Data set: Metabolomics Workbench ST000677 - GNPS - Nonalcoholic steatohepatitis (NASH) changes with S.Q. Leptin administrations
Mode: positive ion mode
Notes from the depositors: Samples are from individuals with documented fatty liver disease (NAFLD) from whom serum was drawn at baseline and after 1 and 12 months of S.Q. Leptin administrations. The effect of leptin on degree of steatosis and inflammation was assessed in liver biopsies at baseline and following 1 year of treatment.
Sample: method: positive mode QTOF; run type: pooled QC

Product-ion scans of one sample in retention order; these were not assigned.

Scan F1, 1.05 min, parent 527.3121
59.0618, 4
71.0614, 6
111.0879, 1
119.0832, 1
184.0774, 3
395.1817, 3
407.2830, 2
456.3604, 1
467.1571, 8
467.1905, 11
469.3029, 7
469.3233, 2
471.1316, 5
471.1422, 2
492.3651, 5
492.3856, 2
510.3601, 2
510.3940, 3
527.3115, 100

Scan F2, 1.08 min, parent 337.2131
59.0620, 56
133.0638, 10
159.1158, 4
187.1112, 6
279.1002, 3
337.2144, 100

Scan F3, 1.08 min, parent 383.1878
119.0836, 4
133.0638, 11
157.1031, 8
187.1164, 5
231.0868, 4
231.1058, 5
233.1213, 6
249.1111, 4
301.1405, 100
338.9928, 5
347.2385, 6
365.2964, 8
365.3188, 5
365.3391, 5
366.3047, 6

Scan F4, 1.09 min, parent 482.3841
184.0736, 31
223.1664, 8
263.2383, 9
277.2110, 5
279.2333, 22
301.2269, 10
303.2330, 4
315.2325, 5
331.2576, 4
341.2509, 4
383.3422, 10
387.3183, 8
401.3365, 25
411.3242, 34
419.3418, 6
419.3614, 6
422.2211, 6
429.3386, 72
447.3470, 78
465.3603, 100
482.3833, 54

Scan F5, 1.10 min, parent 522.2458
105.0703, 18
119.0497, 5
129.0592, 6
185.0928, 4
244.2680, 5
265.1089, 7
385.1628, 11
393.0817, 4
449.1519, 17
479.2323, 5
487.3770, 6
505.2292, 100

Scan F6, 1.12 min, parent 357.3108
59.0628, 96
95.0913, 4
119.0840, 9
143.0871, 4
146.1061, 6
147.0796, 5
189.1383, 4
190.1275, 4
227.0419, 7
228.0462, 20
228.0624, 8
235.1433, 15
283.1048, 13
284.1205, 65
322.2353, 12
340.1774, 51
340.2009, 12
340.2371, 6
340.2722, 4
357.3082, 100

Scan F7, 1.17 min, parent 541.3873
59.0656, 1
101.1098, 1
104.1013, 1
104.1092, 1
105.1103, 1
146.9790, 3
262.1577, 1
275.2798, 1
442.3834, 1
481.1756, 1
481.2001, 3
481.2332, 2
481.2523, 2
481.3035, 1
482.2176, 3
482.2411, 8
488.3708, 2
503.3006, 1
506.3813, 4
506.4148, 2
516.3120, 2
523.3427, 6
523.4093, 1
523.4351, 1
524.3041, 1
524.4593, 1
539.5854, 3
541.3861, 100

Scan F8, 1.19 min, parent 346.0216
98.9833, 7
99.0910, 2
115.1207, 3
135.1158, 3
154.0234, 2
174.9908, 5
176.9893, 3
191.1829, 4
196.0369, 6
214.0532, 13
240.0187, 3
242.0061, 6
250.9891, 3
252.9988, 8
258.0355, 3
284.0211, 15
286.0077, 4
297.2042, 3
300.0124, 5
302.0346, 23
311.2592, 4
328.0084, 5
329.0089, 23
329.0893, 4
329.2135, 3
329.2537, 7
329.2865, 2
346.0199, 100

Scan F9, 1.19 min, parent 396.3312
89.0580, 6
119.0867, 4
133.0846, 13
239.1508, 33
379.3063, 99
396.3309, 100

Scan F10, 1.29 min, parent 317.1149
83.0878, 1
88.1115, 1
96.0883, 1
98.9784, 1
109.0952, 1
109.1079, 1
123.0847, 1
135.1145, 1
151.1149, 2
163.1451, 2
189.1588, 1
196.9230, 1
246.2246, 3
253.2555, 2
254.2567, 1
256.9610, 17
264.2380, 3
281.2546, 6
282.2498, 9
299.2029, 3
299.2375, 2
300.2525, 12
317.1140, 100

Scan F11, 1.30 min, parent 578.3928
184.0731, 13
502.3308, 6
520.3409, 100
578.3951, 15

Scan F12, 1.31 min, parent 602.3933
184.0722, 10
526.3298, 5
544.3406, 100
602.3906, 16

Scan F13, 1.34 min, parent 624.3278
461.2020, 20
483.2491, 25
503.1865, 11
542.3232, 81
564.2347, 4
564.3126, 12
566.3193, 4
589.4579, 4
624.3208, 100

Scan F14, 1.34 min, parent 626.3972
184.0732, 8
550.3304, 5
566.3162, 5
568.3412, 100
626.3900, 13

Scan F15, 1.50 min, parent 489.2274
59.0624, 17
105.0710, 7
119.0498, 3
119.0857, 3
209.1178, 3
211.1427, 1
237.1494, 1
249.1132, 2
281.1443, 1
301.2170, 1
321.2521, 2
369.1682, 3
392.3519, 2
409.3840, 2
416.2134, 5
429.1443, 2
429.1966, 1
431.1752, 3
436.3510, 1
445.3730, 2
453.3587, 1
471.3220, 1
471.3439, 2
471.3818, 1
472.2646, 1
472.2851, 5
472.3867, 2
489.2286, 100

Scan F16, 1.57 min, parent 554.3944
184.0728, 17
478.3303, 8
496.3397, 100
554.3937, 14

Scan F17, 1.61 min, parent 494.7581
86.0949, 5
104.1043, 13
104.1125, 11
125.0003, 9
165.0298, 15
184.0757, 100
185.0747, 11
229.0086, 31
430.3763, 11
432.2112, 11
435.1628, 41
435.1843, 5
441.3300, 16
450.1921, 6
459.3540, 17
472.7850, 17
478.2270, 51
492.7724, 23

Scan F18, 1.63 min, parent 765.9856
459.2473, 23
518.3232, 100
519.3216, 6
765.9882, 25

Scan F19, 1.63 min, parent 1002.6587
496.3377, 13
518.3198, 9
991.6772, 58
992.6786, 6
1002.6606, 100

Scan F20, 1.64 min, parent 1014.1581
459.2492, 27
460.2523, 6
518.3227, 100
519.3274, 33
1014.1585, 96

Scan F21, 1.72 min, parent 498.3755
86.0975, 5
104.1076, 28
105.1107, 11
124.9997, 6
184.0731, 100
185.0761, 49
186.0776, 39
315.2809, 7
480.3358, 76
496.7632, 7

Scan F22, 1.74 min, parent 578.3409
88.1133, 3
102.1260, 1
104.1068, 7
184.0793, 3
240.1090, 1
266.0642, 2
300.1989, 1
313.2733, 1
370.1912, 1
457.2029, 2
459.2449, 3
462.2768, 1
462.2998, 1
464.3837, 1
478.3186, 1
496.3471, 1
518.2711, 2
518.3267, 12
519.2531, 3
520.3081, 1
520.3428, 19
526.3056, 9
538.2825, 1
560.3488, 2
560.4758, 2
561.2729, 1
578.3341, 100

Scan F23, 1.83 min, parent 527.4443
59.0639, 20
88.1128, 3
104.1003, 3
104.1100, 7
184.0812, 3
188.0762, 3
339.2767, 15
424.2778, 7
441.1796, 4
456.3198, 4
467.2321, 4
468.2643, 5
468.2890, 59
492.4114, 13
510.3445, 15
510.4116, 17
522.3668, 8
525.6646, 4
527.4435, 100

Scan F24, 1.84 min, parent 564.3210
74.1003, 3
88.1134, 9
119.0846, 12
133.0654, 5
235.1514, 3
247.1664, 6
248.1698, 6
339.2502, 49
340.2529, 68
413.1939, 18
435.1740, 6
493.3961, 3
504.2527, 3
505.2504, 3
511.4294, 3
529.4100, 6
529.4355, 7
547.2324, 7
547.2745, 33
547.4302, 10
564.3167, 100

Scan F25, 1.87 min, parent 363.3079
89.0572, 13
133.0852, 9
139.0782, 5
149.0198, 7
153.0678, 4
195.1226, 37
251.0460, 93
281.1860, 18
303.2160, 100
304.2240, 18
321.2352, 12
322.1961, 32
328.2629, 19
346.0110, 10
346.2749, 6

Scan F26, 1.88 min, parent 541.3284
104.1071, 6
162.9435, 1
163.1151, 1
219.1723, 4
240.1061, 1
281.2410, 1
281.2534, 2
317.2725, 1
321.2077, 2
339.2793, 2
393.1776, 1
445.2096, 1
457.1926, 2
481.2009, 1
483.3509, 2
487.4010, 1
488.4418, 1
501.2414, 1
502.7978, 1
504.2799, 2
504.3452, 11
505.3501, 1
505.4204, 5
506.4256, 3
511.7911, 4
523.4345, 5
524.4500, 2
541.3253, 100

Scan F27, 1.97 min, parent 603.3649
301.1414, 28
325.2126, 97
545.3395, 8
603.3657, 100

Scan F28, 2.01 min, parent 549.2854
59.0624, 33
104.1059, 13
119.0858, 17
120.0896, 6
184.0725, 45
185.0741, 9
263.1300, 5
264.1326, 7
398.2068, 7
412.1877, 6
489.2398, 6
490.2436, 25
530.3577, 5
531.2747, 5
531.3676, 21
532.2769, 100

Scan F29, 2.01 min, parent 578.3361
88.1133, 16
104.1091, 3
119.0840, 3
184.0708, 5
279.1605, 3
282.2776, 3
300.2938, 5
393.0944, 2
420.3392, 2
435.1780, 5
435.2044, 1
449.1456, 2
457.1924, 5
459.2129, 6
491.2235, 1
491.2394, 1
518.2589, 8
520.3271, 9
520.3488, 5
533.2978, 2
543.4191, 2
548.3094, 3
560.4701, 3
560.4978, 2
561.3630, 3
561.4357, 4
576.4951, 2
578.3320, 100

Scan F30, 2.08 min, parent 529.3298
89.0615, 1
104.1085, 5
133.0897, 1
162.9456, 2
177.1067, 1
240.0941, 1
260.9259, 1
309.2221, 1
327.2095, 1
328.1940, 1
328.2126, 1
329.2063, 6
330.2009, 2
330.2220, 1
445.1866, 2
445.2052, 3
470.2761, 3
473.1098, 2
489.2425, 1
490.7781, 1
492.2812, 2
492.3446, 12
499.7880, 3
511.3474, 1
512.1871, 1
512.4032, 2
527.6498, 2
529.3257, 100

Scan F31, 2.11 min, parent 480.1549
149.0436, 10
167.0552, 7
207.0309, 31
223.0629, 75
265.0200, 4
267.0000, 12
281.0505, 100
297.0811, 57
341.0144, 6
355.0694, 34
371.0989, 41
429.0894, 4
445.1203, 19
463.1323, 46
480.1585, 17

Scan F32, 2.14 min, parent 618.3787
88.1133, 33
531.2729, 3
618.3779, 100

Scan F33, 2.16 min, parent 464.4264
88.1123, 42
121.1051, 6
171.1369, 83
187.1443, 8
205.1665, 8
207.0298, 6
208.0354, 5
223.0604, 18
223.1667, 19
224.0619, 7
281.0509, 14
282.0366, 4
282.0553, 22
292.2983, 96
298.0923, 15
310.3081, 69
355.0580, 8
383.3237, 10
383.3376, 7
390.2764, 29
401.3437, 14
411.3267, 14
429.3336, 35
446.1290, 9
446.3071, 34
447.3462, 50
462.8421, 4
464.4279, 100

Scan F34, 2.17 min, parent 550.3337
119.0855, 18
120.0887, 10
398.2040, 4
399.2079, 7
490.2172, 5
532.2794, 5
533.2811, 100

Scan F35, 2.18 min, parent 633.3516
101.1088, 4
102.1278, 46
103.0878, 9
103.1310, 7
377.1257, 4
377.1975, 8
531.2656, 17
573.3525, 31
573.4119, 100
591.4215, 4
616.1761, 16

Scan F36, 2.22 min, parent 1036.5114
397.1992, 5
506.3651, 5
531.2723, 100
548.2997, 43
1036.5114, 51

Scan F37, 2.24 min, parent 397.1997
119.0845, 26
133.0671, 4
263.1288, 8
295.1952, 30
296.1972, 100
314.2089, 9
315.1691, 5
337.2236, 5
356.2222, 14
397.1993, 51

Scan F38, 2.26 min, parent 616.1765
335.2150, 1
337.2351, 1
557.1636, 10
614.2390, 1
616.1783, 100

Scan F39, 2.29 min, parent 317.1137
69.0722, 2
137.1344, 2
145.0976, 1
192.0908, 1
256.9592, 4
256.9692, 1
257.0929, 1
257.2355, 1
257.2480, 2
263.2369, 5
281.2411, 10
282.2653, 6
299.1887, 8
299.2131, 2
299.2566, 7
317.1142, 100

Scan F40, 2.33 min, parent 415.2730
119.0849, 20
295.1938, 100
313.2039, 4
355.2215, 29
415.2776, 11

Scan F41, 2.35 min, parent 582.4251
184.0721, 13
506.3575, 5
524.3723, 100
582.4230, 18

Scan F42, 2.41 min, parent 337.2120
59.0624, 100
279.0925, 11

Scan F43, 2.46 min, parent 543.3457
104.1074, 7
162.9449, 1
184.0724, 1
240.0966, 1
316.9507, 1
323.2274, 1
341.3085, 3
373.1968, 1
447.2192, 2
447.2910, 1
459.2184, 3
503.2333, 1
504.8163, 1
506.2897, 2
506.3602, 12
507.3645, 1
513.8068, 5
524.3773, 1
541.6288, 1
543.3463, 100

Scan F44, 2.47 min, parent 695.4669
104.1073, 7
554.3348, 100
554.8375, 6
562.3173, 6
580.5384, 14
605.1923, 5
695.4629, 45

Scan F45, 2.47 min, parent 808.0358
487.2805, 16
546.3545, 100
808.0355, 25

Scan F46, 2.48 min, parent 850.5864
465.2364, 12
487.2793, 10
546.3519, 52
568.3306, 4
850.5871, 100

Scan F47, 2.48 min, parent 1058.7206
524.3730, 8
546.3522, 6
1047.7336, 29
1048.7472, 2
1058.7172, 100

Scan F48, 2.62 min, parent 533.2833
119.0845, 16
120.0876, 11
121.0918, 3
129.0566, 1
133.0637, 4
134.0658, 2
135.0662, 1
135.0837, 1
136.0867, 1
237.1665, 1
243.0966, 1
244.1084, 1
263.1224, 1
264.1260, 1
264.1434, 1
265.1313, 2
308.1218, 4
308.1416, 1
398.2004, 3
399.2065, 6
412.1836, 4
413.1928, 4
473.2439, 1
473.2674, 1
473.3319, 1
531.5947, 1
533.2797, 100

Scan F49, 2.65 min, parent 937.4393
301.1408, 36
659.2879, 100
937.4436, 98

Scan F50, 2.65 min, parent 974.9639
581.2429, 11
637.3051, 100
638.3065, 8
639.3143, 5
654.3303, 24
659.2877, 71
966.4466, 5
974.9612, 92

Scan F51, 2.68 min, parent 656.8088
527.1885, 7
581.2433, 18
582.2442, 10
583.2516, 33
637.3066, 54
639.3137, 100
640.3176, 7
654.3339, 9
656.8111, 17
